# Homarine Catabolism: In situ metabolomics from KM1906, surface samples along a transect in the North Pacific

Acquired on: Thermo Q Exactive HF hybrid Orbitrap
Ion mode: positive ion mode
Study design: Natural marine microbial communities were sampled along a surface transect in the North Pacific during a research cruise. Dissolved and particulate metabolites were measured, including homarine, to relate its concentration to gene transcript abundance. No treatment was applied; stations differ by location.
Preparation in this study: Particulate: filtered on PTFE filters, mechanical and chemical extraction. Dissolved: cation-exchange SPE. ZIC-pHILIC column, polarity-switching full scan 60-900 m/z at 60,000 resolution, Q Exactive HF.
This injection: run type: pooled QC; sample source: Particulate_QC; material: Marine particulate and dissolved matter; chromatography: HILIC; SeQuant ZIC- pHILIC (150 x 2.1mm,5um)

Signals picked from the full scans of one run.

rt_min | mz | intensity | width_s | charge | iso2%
7.67 | 118.421 | 1.1e5 | 5 | - | -
7.67 | 153.054 | 9.5e4 | 6 | - | -
7.67 | 290.269 | 5.8e4 | 87 | - | -
7.67 | 436.342 | 4.4e4 | 12 | - | -
7.68 | 156.138 | 1.2e5 | 85 | - | -
7.68 | 212.165 | 5.7e4 | 11 | - | -
7.70 | 91.030 | 9.3e4 | 10 | - | -
7.70 | 290.086 | 8.2e4 | 12 | - | -
7.70 | 199.169 | 5.3e4 | 16 | - | -
7.70 | 317.831 | 4.6e4 | 41 | - | -
7.70 | 340.268 | 4.3e4 | 9 | - | -
7.71 | 291.070 | 1.6e5 | 17 | - | -
7.71 | 314.146 | 1.5e5 | 19 | - | -
7.71 | 198.076 | 1.3e5 | 17 | - | -
7.71 | 161.092 | 7.2e4 | 17 | - | -
7.71 | 135.030 | 6.5e4 | 14 | - | -
7.71 | 171.138 | 4.5e4 | 24 | - | -
7.71 | 366.373 | 3.7e4 | 21 | - | -
7.73 | 110.035 | 4.2e4 | 13 | - | -
7.73 | 67.042 | 4.2e4 | 16 | - | -
7.73 | 197.009 | 3.2e4 | 10 | - | -
7.74 | 340.348 | 4.3e4 | 33 | - | -
7.76 | 176.092 | 9.3e4 | 19 | - | -
7.76 | 138.043 | 5.7e4 | 13 | - | -
7.77 | 146.081 | 4.4e4 | 22 | - | -
7.77 | 245.194 | 4.3e4 | 7 | - | -
7.77 | 206.101 | 3.7e4 | 8 | - | -
7.79 | 317.134 | 1.3e5 | 19 | - | -
7.79 | 327.142 | 3.2e4 | 9 | - | -
7.80 | 193.021 | 5.0e4 | 14 | - | -
7.80 | 92.132 | 3.7e4 | 15 | - | -
7.82 | 240.882 | 4.4e4 | 42 | - | -
7.82 | 103.087 | 3.8e4 | 52 | - | -
7.83 | 94.546 | 1.4e5 | 16 | - | -
7.83 | 93.138 | 1.3e5 | 15 | - | -
7.83 | 212.128 | 4.5e4 | 19 | - | -
7.83 | 188.128 | 3.5e4 | 43 | - | -
7.83 | 391.961 | 3.5e4 | 24 | - | -
7.85 | 138.137 | 1.1e5 | 15 | - | -
7.85 | 222.134 | 7.1e4 | 17 | - | -
7.85 | 95.050 | 6.9e4 | 8 | - | -
7.85 | 185.957 | 3.8e4 | 43 | - | -
7.85 | 137.130 | 3.7e4 | 13 | - | -
7.88 | 193.002 | 3.8e4 | 20 | - | -
7.88 | 140.146 | 3.3e4 | 14 | - | -
7.90 | 397.757 | 9.4e4 | 46 | - | -
7.90 | 184.133 | 3.6e4 | 37 | - | -
7.90 | 100.040 | 3.4e4 | 16 | - | -
7.91 | 130.050 | 2.2e5 | 30 | - | -
7.91 | 605.744 | 6.9e4 | 26 | - | -
7.91 | 492.324 | 5.1e4 | 108 | - | -
7.91 | 510.789 | 4.4e4 | 34 | - | -
7.91 | 208.170 | 3.5e4 | 16 | - | -
7.91 | 182.081 | 3.1e4 | 21 | - | -
7.93 | 95.049 | 4.6e4 | 8 | - | -
7.93 | 245.121 | 3.5e4 | 15 | - | -
7.93 | 87.056 | 3.2e4 | 40 | - | -
7.93 | 186.185 | 3.0e4 | 24 | - | -
7.94 | 152.071 | 1.4e5 | 16 | - | -
7.94 | 246.993 | 4.0e4 | 25 | - | -
7.96 | 312.888 | 6.9e4 | 30 | - | -
7.97 | 218.139 | 6.9e4 | 20 | - | -
7.97 | 161.100 | 5.7e4 | 17 | - | -
7.97 | 172.133 | 5.4e4 | 20 | - | -
7.97 | 260.891 | 4.0e4 | 29 | - | -
7.99 | 114.987 | 1.6e5 | 29 | - | -
7.99 | 285.905 | 1.3e5 | 46 | - | -
7.99 | 288.862 | 4.5e4 | 36 | - | -
7.99 | 314.886 | 3.3e4 | 20 | - | -
7.99 | 178.986 | 3.0e4 | 32 | - | -
8.00 | 91.055 | 9.7e4 | 30 | - | -
8.00 | 105.045 | 5.2e4 | 19 | - | -
8.00 | 113.046 | 5.0e4 | 6 | - | -
8.00 | 339.833 | 4.1e4 | 28 | - | -
8.00 | 91.042 | 3.9e4 | 42 | - | -
8.02 | 283.907 | 1.9e5 | 52 | - | -
8.02 | 116.985 | 1.7e5 | 28 | - | -
8.02 | 259.148 | 1.2e5 | 58 | - | -
8.02 | 127.073 | 1.2e5 | 35 | - | -
8.02 | 212.074 | 1.1e5 | 18 | - | -
8.02 | 97.040 | 8.3e4 | 9 | - | -
8.02 | 120.056 | 8.2e4 | 10 | - | -
8.02 | 210.058 | 7.6e4 | 19 | - | -
8.02 | 96.045 | 7.2e4 | 27 | - | -
8.02 | 159.022 | 7.0e4 | 5 | - | -
8.02 | 603.746 | 6.0e4 | 26 | - | -
8.02 | 99.056 | 5.9e4 | 38 | - | -
8.02 | 96.056 | 5.8e4 | 14 | - | -
8.02 | 244.878 | 5.7e4 | 36 | - | -
8.02 | 123.055 | 5.5e4 | 26 | - | -
8.02 | 607.742 | 4.9e4 | 29 | - | -
8.02 | 315.833 | 4.4e4 | 39 | - | -
8.02 | 159.030 | 4.3e4 | 49 | - | -
8.02 | 107.061 | 4.3e4 | 18 | - | -
8.02 | 226.108 | 4.1e4 | 38 | - | -
8.02 | 97.051 | 4.0e4 | 13 | - | -
8.02 | 136.076 | 3.6e4 | 33 | - | -
8.02 | 189.123 | 3.2e4 | 17 | - | -
8.03 | 95.050 | 7.2e4 | 8 | - | -
8.03 | 399.755 | 7.1e4 | 36 | - | -
